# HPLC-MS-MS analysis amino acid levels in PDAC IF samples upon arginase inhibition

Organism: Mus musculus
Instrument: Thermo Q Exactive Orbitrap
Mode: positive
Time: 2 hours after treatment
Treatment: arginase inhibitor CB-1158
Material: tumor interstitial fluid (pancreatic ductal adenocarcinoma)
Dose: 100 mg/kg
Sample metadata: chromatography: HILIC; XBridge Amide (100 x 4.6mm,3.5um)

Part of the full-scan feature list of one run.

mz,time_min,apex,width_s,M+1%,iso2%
274.2735,11.44,2.8e4,29,-,-
344.2270,11.44,2.8e4,71,-,-
98.9748,11.46,3.6e4,92,-,-
297.9904,11.49,2.8e4,53,-,-
147.0780,11.57,1.2e5,15,-,-
176.8750,11.57,4.9e4,65,-,-
181.0198,11.57,3.1e4,50,-,-
263.2042,11.57,3.1e4,44,-,-
436.2528,11.57,2.6e4,52,-,-
139.1225,11.59,4.1e4,76,-,-
300.2011,11.59,3.7e4,86,-,-
232.1901,11.59,2.8e4,19,-,-
121.0809,11.64,5.5e5,6,-,-
84.0573,11.67,3.6e4,124,-,-
60.0576,11.67,2.9e4,83,-,-
146.1709,11.69,4.5e4,30,-,-
83.0628,11.69,4.0e4,27,-,-
240.0377,11.69,3.7e4,16,-,-
122.0792,11.72,2.4e5,6,13,-
122.1087,11.72,9.1e4,7,-,-
122.0760,11.72,7.8e4,26,-,-
255.0576,11.72,5.9e4,16,-,-
73.0760,11.72,4.4e4,102,-,-
156.1129,11.72,3.9e4,36,-,-
321.1300,11.72,3.7e4,46,-,-
158.1285,11.72,3.2e4,7,-,-
133.1048,11.74,2.5e5,9,-,-
122.0743,11.74,3.4e4,7,-,-
137.0456,11.74,3.2e4,96,-,-
123.0550,11.77,7.5e5,15,-,-
162.1120,11.77,6.2e5,6,-,-
76.0756,11.77,4.2e5,6,-,-
160.1330,11.77,2.0e5,10,-,-
148.0599,11.77,1.5e5,6,-,-
98.9186,11.77,1.3e5,10,-,-
258.1093,11.77,1.2e5,6,-,-
114.8925,11.77,1.2e5,7,-,-
204.1227,11.77,1.2e5,12,-,-
181.1193,11.77,8.4e4,16,-,-
260.1075,11.77,8.3e4,37,-,-
258.0039,11.77,7.3e4,16,-,-
279.6853,11.77,6.5e4,16,-,-
168.1389,11.77,6.4e4,32,-,-
180.0617,11.77,5.5e4,23,-,-
353.1311,11.77,5.2e4,16,-,-
320.0784,11.77,5.2e4,21,-,-
158.9959,11.77,5.0e4,18,-,-
131.0833,11.77,4.8e4,13,-,-
183.1125,11.77,4.8e4,31,-,-
348.2732,11.77,4.7e4,12,-,-
181.0968,11.77,4.3e4,13,-,-
397.1042,11.77,4.2e4,19,-,-
383.1104,11.77,3.9e4,19,-,-
89.0708,11.77,3.5e4,62,-,-
166.0974,11.77,3.5e4,80,-,-
200.0454,11.79,7.3e5,29,-,-
140.0885,11.79,4.1e5,7,-,-
238.0755,11.79,2.3e5,38,-,-
140.1231,11.79,1.7e5,28,-,-
122.0688,11.79,1.4e5,9,-,-
163.1108,11.79,1.1e5,29,-,-
133.1330,11.79,9.1e4,21,-,-
301.1515,11.79,8.2e4,12,-,-
122.0473,11.79,8.0e4,12,-,-
204.1470,11.79,7.9e4,16,-,-
177.0604,11.79,7.7e4,32,-,-
282.0481,11.79,7.7e4,32,-,-
260.0576,11.79,7.7e4,28,-,-
171.0526,11.79,7.1e4,21,-,-
298.0962,11.79,6.7e4,46,-,-
273.9778,11.79,6.7e4,16,-,-
303.1082,11.79,6.0e4,12,-,-
208.1618,11.79,5.4e4,80,-,-
276.0312,11.79,5.3e4,67,-,-
202.0435,11.79,4.9e4,40,-,-
419.0864,11.79,4.8e4,24,-,-
341.0637,11.79,4.2e4,21,-,-
171.1125,11.79,4.1e4,13,-,-
301.0834,11.79,3.7e4,22,-,-
415.1313,11.79,3.5e4,10,-,-
122.0601,11.79,3.4e4,12,-,-
421.1484,11.79,3.4e4,26,-,-
116.0747,11.79,3.2e4,15,-,-
375.0972,11.79,3.1e4,24,-,-
188.1277,11.79,2.6e4,61,-,-
279.1019,11.82,6.2e5,37,-,-
140.0998,11.82,5.0e5,7,-,-
140.1198,11.82,2.3e5,16,-,-
272.1972,11.82,1.8e5,21,-,-
339.1454,11.82,1.4e5,28,-,-
317.1547,11.82,1.2e5,21,-,-
134.0938,11.82,1.0e5,29,-,-
138.1014,11.82,9.9e4,28,-,-
175.1440,11.82,6.4e4,24,-,-
184.0973,11.82,5.8e4,13,-,-
443.1309,11.82,4.1e4,18,-,-
210.2665,11.82,3.9e4,41,-,-
297.1121,11.82,2.9e4,10,-,-
291.1795,11.82,2.9e4,80,-,-
453.2084,11.82,2.7e4,7,-,-
142.1119,11.84,7.9e5,32,-,-
323.1727,11.84,7.8e5,25,-,-
162.0896,11.84,6.2e5,32,-,-
121.0872,11.84,4.7e5,34,-,-
205.1541,11.84,3.1e5,31,-,-
456.2551,11.84,1.8e5,19,-,-
345.1537,11.84,1.6e5,24,-,-
281.1263,11.84,1.5e5,28,-,-
361.1279,11.84,1.3e5,22,-,-
222.0980,11.84,8.5e4,37,-,-
301.1896,11.84,8.2e4,25,-,-
316.1615,11.84,7.7e4,32,-,-
375.1221,11.84,7.7e4,26,-,-
377.1010,11.84,6.5e4,31,-,-
93.0990,11.84,6.3e4,13,-,-
359.1478,11.84,5.5e4,18,-,-
260.0662,11.84,5.4e4,10,-,-
160.1080,11.84,4.5e4,23,-,-
227.2225,11.84,4.4e4,24,-,-
317.1634,11.84,3.3e4,20,-,-
128.1069,11.84,3.0e4,65,-,-
70.0651,11.86,5.8e5,25,-,-
140.0458,11.86,3.0e5,16,-,-
140.0984,11.86,2.5e5,18,-,-
140.1250,11.86,2.1e5,12,-,-
298.0220,11.86,1.1e5,25,-,-
193.0345,11.86,7.4e4,16,-,-
428.2853,11.86,7.1e4,16,-,-
130.1419,11.86,5.8e4,24,-,-
320.0038,11.86,5.0e4,38,-,-
140.0735,11.86,5.0e4,13,-,-
176.0916,11.86,4.4e4,72,-,-
129.0677,11.86,4.2e4,98,-,-
322.1687,11.86,3.5e4,12,-,-
196.8773,11.86,3.4e4,9,-,-
140.1696,11.89,3.1e5,10,-,-
140.0899,11.89,2.3e5,32,-,-
278.2045,11.89,9.2e4,21,-,-
139.3376,11.89,8.2e4,21,-,-
140.8831,11.89,7.6e4,15,-,-
94.0524,11.89,3.9e4,15,-,-
186.1120,11.89,3.8e4,9,-,-
256.0483,11.89,2.9e4,10,-,-
123.0550,11.91,7.7e5,7,-,-
140.1266,11.91,2.7e5,31,-,-
133.1048,11.91,2.5e5,13,-,-
140.0962,11.91,2.0e5,16,-,-
199.1424,11.91,1.7e5,26,-,-
122.1337,11.91,1.3e5,21,-,-
478.2369,11.91,5.8e4,21,-,-
122.1464,11.91,5.4e4,32,-,-
120.0556,11.91,4.1e4,9,-,-
324.1766,11.91,3.9e4,19,-,-
170.1175,11.91,3.8e4,9,-,-
116.0662,11.91,3.7e4,16,-,-
120.0905,11.91,3.6e4,10,-,-
268.1628,11.91,3.5e4,13,-,-
339.1360,11.91,3.0e4,16,-,-
276.0397,11.91,3.0e4,13,-,-
138.0481,11.91,2.9e4,9,-,-
122.0931,11.94,2.4e5,28,-,-
198.1607,11.94,2.1e5,41,-,-
122.0904,11.94,2.1e5,23,-,-
122.0358,11.94,8.4e4,13,-,-
122.0479,11.94,7.0e4,21,-,-
138.1078,11.94,5.4e4,19,-,-
345.0768,11.94,4.1e4,12,-,-
245.1145,11.94,3.9e4,26,-,-
247.1776,11.94,3.6e4,18,-,-
120.0777,11.94,3.5e4,21,-,-
121.1003,11.96,2.8e5,43,-,-
216.0193,11.96,1.7e5,26,-,-
377.1752,11.96,9.7e4,23,-,-
219.0810,11.96,7.3e4,47,-,-
399.1662,11.96,6.8e4,18,-,-
272.0912,11.96,6.2e4,28,-,-
449.2442,11.96,6.0e4,15,-,-
233.0780,11.96,5.0e4,35,-,-
123.0883,11.96,4.8e4,25,-,-
257.2329,11.96,4.6e4,18,-,-
365.1557,11.96,4.5e4,21,-,-
212.1600,11.96,4.5e4,19,-,-
301.1686,11.96,3.7e4,13,-,-
377.1193,11.96,3.6e4,13,-,-
140.8846,11.99,7.5e4,16,-,-
358.1825,11.99,6.3e4,25,-,-
77.0268,11.99,6.0e4,18,-,-
170.0923,11.99,5.9e4,50,-,-
420.3169,11.99,2.9e4,15,-,-
140.0877,12.01,2.2e5,6,-,-
147.1058,12.01,1.1e5,7,-,-
140.1214,12.01,1.0e5,35,-,-
122.0345,12.01,1.0e5,13,-,-
104.0867,12.01,8.6e4,38,-,-
138.1156,12.01,5.0e4,35,-,-
155.0786,12.01,4.3e4,19,-,-
229.0944,12.01,4.2e4,13,-,-
141.1086,12.01,4.1e4,7,-,-
140.0466,12.04,2.7e5,10,-,-
185.1178,12.04,2.5e5,16,-,-
